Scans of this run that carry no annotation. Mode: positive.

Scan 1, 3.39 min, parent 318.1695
strong (>30%): 149.0618 150.0658 181.0529 233.0723 237.0315 245.0727 251.0857 263.0865 315.6626
medium (5-30%): 227.0618

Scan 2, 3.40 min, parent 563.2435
strong (>30%): 301.1004 319.1109
medium (5-30%): 245.0736 263.0841 267.1611 302.1021 320.1151 563.2438
weak (<5%): 227.0624 321.1738

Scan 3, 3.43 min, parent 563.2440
strong (>30%): 301.1002 319.1113
medium (5-30%): 245.0734 263.0840 302.1041 320.1143 563.2464
weak (<5%): 227.0621 247.0984 267.1610

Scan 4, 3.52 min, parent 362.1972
strong (>30%): 342.1752 346.2537 359.6904 360.1890 362.1980
medium (5-30%): 89.0614 105.0348 207.0566 245.0732 251.0841

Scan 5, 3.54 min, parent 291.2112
strong (>30%): 170.1206 178.0893
medium (5-30%): 124.1143 132.0830 134.0987 152.1094 160.0785 171.1236 179.0920
weak (<5%): 133.0893

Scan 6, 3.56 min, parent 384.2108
strong (>30%): 384.2112
medium (5-30%): 89.0612 107.0504 133.0886 207.0572 233.0723 251.0847 381.1992 381.7043 382.2035

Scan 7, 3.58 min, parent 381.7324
strong (>30%): 89.0612 107.0508 133.0882 177.1154 196.0895 207.0570 233.0751 251.0842 277.1005 359.1873

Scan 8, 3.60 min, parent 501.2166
strong (>30%): 501.2172
medium (5-30%): 107.0508 268.1028 499.2545
weak (<5%): 181.0515 191.0850 355.1228 499.1669 499.2072 499.2901

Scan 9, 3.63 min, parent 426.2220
strong (>30%): 225.1504 423.2123 426.2231
medium (5-30%): 89.0616 107.0505 133.0877 180.1060 343.0911 424.2103 424.2432

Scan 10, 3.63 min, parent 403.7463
strong (>30%): 89.0617 133.0883 177.1159 207.0575 233.0738 240.1151 251.0843 277.1011 321.1274 381.2031

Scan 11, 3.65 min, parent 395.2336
strong (>30%): 89.0614 105.0353 107.0511 133.0889 197.0166 215.0259 230.0731 267.0925 285.0719 393.2021

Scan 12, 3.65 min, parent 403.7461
strong (>30%): 89.0610 105.0359 133.0881 215.0272 233.0797 251.0833 267.0596 277.1008 285.0692 381.2050

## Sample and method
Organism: Homo sapiens
MS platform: impact
Study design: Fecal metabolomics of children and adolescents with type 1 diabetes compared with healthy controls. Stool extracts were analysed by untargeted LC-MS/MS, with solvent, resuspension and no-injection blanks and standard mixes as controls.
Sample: method: C18 reverse phase, positive ESI, Bruker Maxis Impact; material: feces; clinical group: healthy; extract: methanol-water (1:1)
Data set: SEED Grants - - Fecal
MassIVE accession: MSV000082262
